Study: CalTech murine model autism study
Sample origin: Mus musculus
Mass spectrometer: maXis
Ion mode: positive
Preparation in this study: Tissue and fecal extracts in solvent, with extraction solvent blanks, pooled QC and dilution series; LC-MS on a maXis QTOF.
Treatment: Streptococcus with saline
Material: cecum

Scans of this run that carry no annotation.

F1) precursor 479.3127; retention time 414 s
vs [60-100%]	479.3128
m [5-25%]	104.1090, 124.9986, 184.0719
w [0-5%]	147.1143, 439.3228, 458.3287, 459.3098, 459.3493, 461.2930

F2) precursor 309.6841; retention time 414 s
vs [60-100%]	298.1770
s [25-60%]	239.1387, 287.1717, 295.6764, 298.6763
m [5-25%]	109.1016, 296.1712, 298.3719, 299.1840, 307.1770

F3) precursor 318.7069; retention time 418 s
vs [60-100%]	307.1998
m [5-25%]	81.0712, 257.1697, 266.1771, 286.6846, 295.1686, 304.6952, 307.7012, 316.2045, 318.7072

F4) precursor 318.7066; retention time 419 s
vs [60-100%]	307.2000
s [25-60%]	307.7007
m [5-25%]	97.9912, 116.0025, 248.1609, 257.1642, 266.1715, 295.6880, 316.2036, 316.7034

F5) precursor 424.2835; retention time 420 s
vs [60-100%]	424.2855
s [25-60%]	252.2677, 422.3191
m [5-25%]	147.1204, 155.0107, 187.1487, 253.2745, 270.2845, 399.3107, 406.2635

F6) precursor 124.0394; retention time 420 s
vs [60-100%]	124.0397
m [5-25%]	122.0245

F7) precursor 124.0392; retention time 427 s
vs [60-100%]	124.0397
w [0-5%]	113.9647

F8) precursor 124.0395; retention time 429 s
vs [60-100%]	124.0391
w [0-5%]	96.0063

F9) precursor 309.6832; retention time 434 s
vs [60-100%]	266.1531
s [25-60%]	257.1475
m [5-25%]	97.9927, 203.0232, 226.1547, 232.1321, 275.1665, 292.2460, 299.2026, 300.1934

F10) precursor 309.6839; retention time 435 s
vs [60-100%]	266.1557, 298.1737, 299.1972
s [25-60%]	135.1161, 171.1090, 205.0989, 248.1407, 257.1491, 275.1616, 278.1623

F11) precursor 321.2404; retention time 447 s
vs [60-100%]	321.2380
m [5-25%]	118.0904, 133.1055, 149.1355, 176.1502, 219.0529, 233.1300, 289.1504, 291.1992, 319.2284

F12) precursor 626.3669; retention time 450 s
vs [60-100%]	286.0702, 626.3694
m [5-25%]	243.0284, 287.0754, 292.3000, 293.3027, 390.2785, 534.3185
w [0-5%]	310.3106, 623.0245

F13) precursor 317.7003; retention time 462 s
vs [60-100%]	247.1565, 306.1887, 315.1950
s [25-60%]	147.1154, 149.0725, 203.1253, 213.1727, 241.1411, 295.6765, 299.6925

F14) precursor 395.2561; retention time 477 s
vs [60-100%]	169.0258
s [25-60%]	113.0008
m [5-25%]	85.1022, 97.1015, 155.0090, 170.0286, 207.2084, 283.2683, 395.2545
w [0-5%]	183.0433

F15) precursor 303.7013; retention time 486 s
vs [60-100%]	292.1926
s [25-60%]	292.6938
m [5-25%]	147.1195, 233.1576, 242.1622, 251.1651, 260.1712, 281.1928, 289.6927, 303.7013

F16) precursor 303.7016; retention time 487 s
vs [60-100%]	292.1925
s [25-60%]	292.6937
m [5-25%]	97.9933, 133.1027, 147.1143, 161.0497, 260.1743, 289.6906, 293.1928, 301.2049

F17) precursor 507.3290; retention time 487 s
vs [60-100%]	507.3298
m [5-25%]	467.3488, 482.8542
w [0-5%]	409.3473, 421.2180, 468.3447, 473.3471, 473.8523, 474.3581, 482.3498

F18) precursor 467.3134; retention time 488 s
vs [60-100%]	467.3129
m [5-25%]	177.1621, 409.3461, 427.3556, 428.3603, 464.3044, 465.3097
w [0-5%]	187.1478, 203.1801, 410.3471

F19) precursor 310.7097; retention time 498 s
vs [60-100%]	240.1638, 299.2012
s [25-60%]	249.1715, 299.7012, 308.2093
m [5-25%]	97.9926, 135.1174, 231.1565, 287.6895, 300.2004

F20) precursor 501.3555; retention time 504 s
vs [60-100%]	501.3564
m [5-25%]	499.3248
w [0-5%]	87.0457, 137.0607, 173.1346, 279.1130, 449.1416, 463.3022, 498.3433, 499.3719

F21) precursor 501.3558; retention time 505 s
vs [60-100%]	501.3546
s [25-60%]	499.3277
w [0-5%]	121.0999, 201.0859, 340.7124, 480.4103, 484.7098, 498.3231, 498.3578, 499.2479

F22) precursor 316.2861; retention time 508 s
vs [60-100%]	299.2587
s [25-60%]	75.0443
m [5-25%]	97.1045, 141.1261, 235.2373, 245.2220, 263.2403, 281.2414, 300.2586, 301.2820

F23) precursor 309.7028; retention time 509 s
vs [60-100%]	298.1936
s [25-60%]	239.1548, 248.1634, 286.6861, 298.6977, 307.2003
m [5-25%]	123.1205, 257.1704, 266.1672, 295.6882

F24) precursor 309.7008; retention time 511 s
vs [60-100%]	298.1944
s [25-60%]	239.1578, 248.1587, 298.6959, 307.1978
m [5-25%]	257.1633, 286.6826, 295.6919, 296.1913, 307.7004

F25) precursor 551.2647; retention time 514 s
vs [60-100%]	551.2662
m [5-25%]	421.2050, 423.2636, 495.2765, 523.2687, 524.2712
w [0-5%]	435.2103, 451.2475, 452.2574, 507.2251

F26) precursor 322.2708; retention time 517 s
vs [60-100%]	322.2696
s [25-60%]	292.1978
m [5-25%]	184.0622, 190.0973, 226.1547, 227.1483, 252.1223, 259.1609, 290.0164, 304.2003

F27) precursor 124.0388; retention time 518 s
vs [60-100%]	124.0392
w [0-5%]	96.0444

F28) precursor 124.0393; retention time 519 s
vs [60-100%]	124.0401
w [0-5%]	78.0300

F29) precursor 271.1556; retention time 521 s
vs [60-100%]	271.1570
m [5-25%]	91.0442, 97.0285, 97.1012, 112.9893, 149.1294, 180.1290, 204.9875, 238.2003, 239.1453

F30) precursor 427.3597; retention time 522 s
vs [60-100%]	425.3427, 427.3591
s [25-60%]	85.0274, 161.1335, 201.1660, 207.1795
m [5-25%]	83.0754, 95.0880, 136.1228, 221.1857

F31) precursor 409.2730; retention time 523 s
vs [60-100%]	169.0257
m [5-25%]	83.0870, 111.1194, 113.0006, 155.0088, 170.0257, 368.2507, 407.2703, 407.3308, 409.2702

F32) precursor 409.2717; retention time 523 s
vs [60-100%]	169.0274
s [25-60%]	112.9993
m [5-25%]	83.0866, 170.0277, 221.2252, 297.2766, 407.3514, 409.2746
w [0-5%]	119.0849, 163.1469

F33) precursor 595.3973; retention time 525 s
vs [60-100%]	595.3986
s [25-60%]	97.0261
m [5-25%]	133.0847, 137.0925, 147.1207, 285.0843, 328.1205, 592.2914, 593.2591, 593.3835

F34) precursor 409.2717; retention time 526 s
vs [60-100%]	169.0252
s [25-60%]	112.9988
m [5-25%]	97.1010, 297.2788, 409.2714
w [0-5%]	83.0864, 125.1333, 170.0282, 183.0452, 221.2254

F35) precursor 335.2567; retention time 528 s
vs [60-100%]	335.2528
m [5-25%]	89.0612, 151.1046, 160.0426, 167.1077, 301.2249, 310.2235, 311.2311, 333.2418, 333.3160

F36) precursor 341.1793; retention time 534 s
vs [60-100%]	341.1780
s [25-60%]	282.2776
m [5-25%]	194.1332, 262.1150, 283.2854, 290.1684, 293.2328, 325.2852, 339.1024, 339.3032

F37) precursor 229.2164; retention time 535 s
vs [60-100%]	229.2145
m [5-25%]	85.1021, 89.0602, 95.0835, 103.0722, 107.0815, 115.0753, 162.9967, 167.1429, 190.9392

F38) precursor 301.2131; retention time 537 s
vs [60-100%]	301.2119
m [5-25%]	100.0765, 121.0997, 147.0945, 249.1828, 272.2924, 278.2671, 282.2784, 283.2381, 299.3515

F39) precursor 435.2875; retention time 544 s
vs [60-100%]	169.0260
s [25-60%]	113.0003, 187.0367
m [5-25%]	170.0291, 249.2573, 305.2810, 435.2884
w [0-5%]	95.0860, 97.1021, 185.0198

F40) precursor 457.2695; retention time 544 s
vs [60-100%]	457.2685
w [0-5%]	115.0372, 134.9827, 288.9357, 333.3075, 356.1058, 363.2781, 426.2213, 455.3083, 455.3504

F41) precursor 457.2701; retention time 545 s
vs [60-100%]	457.2693
m [5-25%]	189.1658
w [0-5%]	119.0879, 161.1307, 191.0033, 363.2882, 411.3732, 455.2462, 455.3170, 455.3672

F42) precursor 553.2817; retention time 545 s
vs [60-100%]	553.2828
s [25-60%]	550.2555
m [5-25%]	131.0698, 369.3354, 421.2370, 434.2007, 462.2394, 463.2508, 535.2737, 551.2641

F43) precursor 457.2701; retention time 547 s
vs [60-100%]	457.2706
m [5-25%]	163.1575, 177.1647, 231.2097, 411.3644, 439.3598, 455.2383
w [0-5%]	191.0040, 412.3571, 440.3646

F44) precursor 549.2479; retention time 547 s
vs [60-100%]	549.2499
m [5-25%]	131.0688, 421.2409, 433.2080, 493.2676, 521.2530, 522.2529, 535.2664
w [0-5%]	447.2186, 449.2369

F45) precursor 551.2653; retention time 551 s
vs [60-100%]	551.2665
m [5-25%]	421.2010, 435.2183, 523.2722, 524.2734, 548.4656, 549.4719
w [0-5%]	407.2193, 423.2584, 549.2463

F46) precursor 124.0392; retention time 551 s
vs [60-100%]	124.0392
w [0-5%]	84.9583

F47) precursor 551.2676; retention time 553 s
vs [60-100%]	551.2659
m [5-25%]	423.2495, 435.2215, 523.2740, 548.4711
w [0-5%]	131.0701, 270.2784, 463.2090, 524.2708, 549.4730

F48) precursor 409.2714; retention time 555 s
vs [60-100%]	169.0256
m [5-25%]	113.0006, 119.0833, 139.0441, 151.0713, 161.1335, 283.1513, 285.2650, 297.2780, 344.8943

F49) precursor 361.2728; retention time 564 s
vs [60-100%]	361.2701
m [5-25%]	167.1064, 299.1883, 311.1984, 317.1977, 318.2094, 339.2442, 359.3528
w [0-5%]	343.2070, 359.2973

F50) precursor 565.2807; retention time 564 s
vs [60-100%]	565.2797
m [5-25%]	145.0855, 299.1846, 317.1983, 507.2409, 520.2452, 533.2548, 535.2281
w [0-5%]	140.0750, 424.3661

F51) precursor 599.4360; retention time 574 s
vs [60-100%]	337.2046
m [5-25%]	319.1951, 338.2080, 355.2137, 599.4346
w [0-5%]	320.1967, 339.2083, 341.1949, 356.2178, 597.3893

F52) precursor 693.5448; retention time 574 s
vs [60-100%]	303.2304
m [5-25%]	140.0704, 263.2290, 304.2330, 319.1933, 337.2024, 411.2404, 413.3016, 690.5187, 691.4578

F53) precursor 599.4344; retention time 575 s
vs [60-100%]	337.2039
m [5-25%]	319.1968, 338.2093, 355.2165, 599.4313
w [0-5%]	140.0670, 320.1924, 337.1535, 339.2107, 360.2163

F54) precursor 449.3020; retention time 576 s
vs [60-100%]	183.0405
s [25-60%]	155.0090, 201.0529, 449.2998
m [5-25%]	98.9835, 127.0179, 132.1003, 137.0607, 137.1360, 337.2099

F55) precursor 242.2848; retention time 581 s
vs [60-100%]	242.2825
m [5-25%]	113.1264, 129.0660, 131.0025, 133.9584, 149.0748, 200.9851, 223.1343, 223.2008, 224.0514

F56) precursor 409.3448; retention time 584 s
vs [60-100%]	409.3432
s [25-60%]	169.0240, 217.1933
m [5-25%]	109.1009, 123.1218, 161.1316, 189.1674, 203.1777, 205.1946, 245.1884

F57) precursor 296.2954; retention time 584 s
vs [60-100%]	296.2937
s [25-60%]	251.1666
m [5-25%]	180.0995, 191.1782, 239.1884, 247.2447, 260.1734, 265.2481, 289.6904, 292.6879

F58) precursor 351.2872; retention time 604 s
vs [60-100%]	351.2862
w [0-5%]	75.0454, 129.0754, 135.0862, 137.0630, 223.0919, 250.9463, 298.9280, 331.2132, 349.2855

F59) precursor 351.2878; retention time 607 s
vs [60-100%]	351.2861
m [5-25%]	121.0083, 137.0964, 161.1290, 301.2631, 331.2957, 335.0548, 348.4272, 349.1896, 349.2837

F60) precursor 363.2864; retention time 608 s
vs [60-100%]	363.2851
w [0-5%]	97.0645, 164.0023, 166.9967, 201.1385, 223.0968, 266.1067, 331.9939, 360.7818, 361.2314
